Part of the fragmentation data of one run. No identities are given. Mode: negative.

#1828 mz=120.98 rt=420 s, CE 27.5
120.98, 1.000; 76.85, 0.046; 92.67, 0.012

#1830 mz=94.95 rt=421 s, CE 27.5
94.93, 1.000; 93.87, 0.060

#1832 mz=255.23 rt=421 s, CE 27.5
236.94, 1.000; 255.26, 0.434; 246.98, 0.330; 246.00, 0.228; 236.00, 0.135; 164.89, 0.106; 237.95, 0.105; 182.54, 0.102; 210.99, 0.099; 245.31, 0.094; 171.15, 0.069; 209.85, 0.068; 186.83, 0.041

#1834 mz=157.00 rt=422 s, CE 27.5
157.11, 1.000; 138.95, 0.073; 113.02, 0.058; 138.08, 0.011; 127.15, 0.009; 114.94, 0.006; 85.12, 0.006; 125.13, 0.006; 70.89, 0.005; 99.05, 0.005

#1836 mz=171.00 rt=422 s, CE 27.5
171.07, 1.000; 127.01, 0.303; 153.07, 0.162; 124.92, 0.087; 152.12, 0.042; 99.87, 0.023; 123.10, 0.022; 99.07, 0.021; 109.01, 0.021; 84.90, 0.018; 129.34, 0.017; 127.86, 0.015; 97.98, 0.013; 82.90, 0.013

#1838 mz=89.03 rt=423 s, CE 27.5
89.05, 1.000; 88.31, 0.170

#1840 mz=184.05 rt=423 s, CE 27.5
139.01, 1.000; 164.89, 0.911; 88.93, 0.894; 125.04, 0.222; 101.01, 0.158; 155.14, 0.142; 140.03, 0.139; 165.81, 0.122; 141.05, 0.105; 113.82, 0.100; 174.08, 0.092; 93.13, 0.088; 82.97, 0.087; 153.09, 0.086; 122.01, 0.078; 123.13, 0.077; 167.04, 0.076; 56.89, 0.074

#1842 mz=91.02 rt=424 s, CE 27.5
91.01, 1.000; 71.02, 0.078; 58.93, 0.059; 89.03, 0.033

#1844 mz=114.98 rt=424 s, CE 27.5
114.96, 1.000; 96.95, 0.013; 70.90, 0.010

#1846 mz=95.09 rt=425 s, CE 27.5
94.86, 1.000; 64.92, 0.005

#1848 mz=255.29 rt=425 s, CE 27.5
236.88, 1.000; 255.16, 0.698; 246.22, 0.525; 209.98, 0.188; 232.95, 0.186; 211.15, 0.174; 247.14, 0.108; 235.92, 0.099; 238.10, 0.084; 235.00, 0.062; 227.02, 0.061

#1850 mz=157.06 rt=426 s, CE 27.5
157.11, 1.000; 138.96, 0.094; 113.04, 0.068; 112.01, 0.026; 94.93, 0.010; 128.97, 0.006; 127.08, 0.006

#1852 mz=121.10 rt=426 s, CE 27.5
121.04, 1.000; 77.05, 0.047

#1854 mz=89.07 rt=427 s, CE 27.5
89.02, 1.000; 58.94, 0.007

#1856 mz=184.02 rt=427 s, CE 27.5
165.07, 1.000; 138.97, 0.688; 88.98, 0.388; 109.00, 0.314; 141.06, 0.196; 139.87, 0.182; 57.11, 0.180; 154.74, 0.171; 125.00, 0.129; 113.07, 0.112; 167.84, 0.099; 165.97, 0.094; 137.08, 0.093; 58.99, 0.078; 153.13, 0.073; 167.08, 0.064; 141.74, 0.052; 122.83, 0.051

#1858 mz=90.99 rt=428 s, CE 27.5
90.93, 1.000; 70.94, 0.095; 58.88, 0.051; 88.96, 0.048

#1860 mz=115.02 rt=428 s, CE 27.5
115.01, 1.000; 71.01, 0.021; 96.92, 0.013; 59.03, 0.005

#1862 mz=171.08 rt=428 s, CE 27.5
171.12, 1.000; 127.03, 0.376; 153.02, 0.138; 125.02, 0.084; 98.87, 0.075; 152.24, 0.060; 154.04, 0.056; 113.03, 0.044; 138.92, 0.030; 97.09, 0.030; 111.08, 0.024; 109.23, 0.023; 75.18, 0.019; 127.94, 0.018; 141.69, 0.016; 106.24, 0.015

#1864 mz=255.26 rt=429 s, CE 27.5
236.98, 1.000; 254.97, 0.578; 236.19, 0.233; 245.84, 0.187; 234.25, 0.120; 192.19, 0.071; 239.07, 0.065; 156.26, 0.062; 170.95, 0.050; 210.50, 0.043; 181.16, 0.041

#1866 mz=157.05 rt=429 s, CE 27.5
156.98, 1.000; 113.03, 0.095; 139.12, 0.057; 100.99, 0.038; 127.04, 0.024; 98.85, 0.020; 97.62, 0.019; 127.88, 0.013; 114.06, 0.012; 95.04, 0.011; 138.18, 0.011

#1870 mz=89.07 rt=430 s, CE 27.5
88.98, 1.000; 88.03, 0.151

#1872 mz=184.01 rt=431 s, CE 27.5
165.07, 1.000; 88.96, 0.950; 138.95, 0.862; 139.89, 0.287; 100.86, 0.209; 109.12, 0.179; 125.12, 0.141; 93.08, 0.100; 167.19, 0.094; 110.05, 0.073; 96.79, 0.069; 57.14, 0.062; 69.12, 0.049; 141.01, 0.045; 154.86, 0.044; 107.15, 0.043; 111.16, 0.042; 121.12, 0.042

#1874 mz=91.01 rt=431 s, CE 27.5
90.85, 1.000; 70.97, 0.062; 59.05, 0.062; 88.89, 0.040

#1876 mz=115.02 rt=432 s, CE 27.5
114.99, 1.000; 70.87, 0.025; 97.04, 0.013

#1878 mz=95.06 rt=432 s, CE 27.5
94.90, 1.000; 93.82, 0.071

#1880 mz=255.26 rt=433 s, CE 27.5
236.98, 1.000; 255.19, 0.368; 245.52, 0.366; 246.85, 0.335; 235.94, 0.224; 210.91, 0.162; 180.84, 0.113; 237.99, 0.112; 232.93, 0.092; 193.41, 0.072; 197.18, 0.065; 196.26, 0.057; 169.16, 0.053; 115.23, 0.052; 243.00, 0.046

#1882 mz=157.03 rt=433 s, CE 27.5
157.05, 1.000; 113.10, 0.068; 139.14, 0.060; 100.87, 0.017; 127.06, 0.013; 70.96, 0.011; 111.95, 0.011; 138.16, 0.010; 129.08, 0.008; 84.98, 0.008; 111.09, 0.007; 128.16, 0.006

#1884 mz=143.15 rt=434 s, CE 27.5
142.97, 1.000; 125.07, 0.050; 99.08, 0.038; 112.96, 0.015; 126.82, 0.014; 99.93, 0.014; 98.30, 0.010; 81.03, 0.006; 110.95, 0.006; 102.86, 0.005

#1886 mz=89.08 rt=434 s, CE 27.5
89.03, 1.000; 87.95, 0.081

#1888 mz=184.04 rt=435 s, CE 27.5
165.01, 1.000; 139.05, 0.834; 88.95, 0.779; 109.04, 0.643; 155.04, 0.305; 139.97, 0.296; 93.11, 0.184; 68.98, 0.137; 141.97, 0.133; 140.93, 0.120; 167.50, 0.111; 150.96, 0.093; 166.05, 0.089; 113.01, 0.078; 97.01, 0.063; 56.89, 0.056; 123.93, 0.055; 153.03, 0.050

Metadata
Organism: Rattus norvegicus
Instrument: Thermo Q Exactive Orbitrap
Study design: Study of cerebral metabolite pools in rat brain after acute cocaine injection and after withdrawal following repeated cocaine, compared with controls.
Sample: material: brain tissue; method: negative mode, reversed phase C18-PFP; chromatography: Reversed phase; ACE Excel 2 C18-PFP (100 x 2.1mm, 2um)
Dataset: Cocaine administration and withdrawal
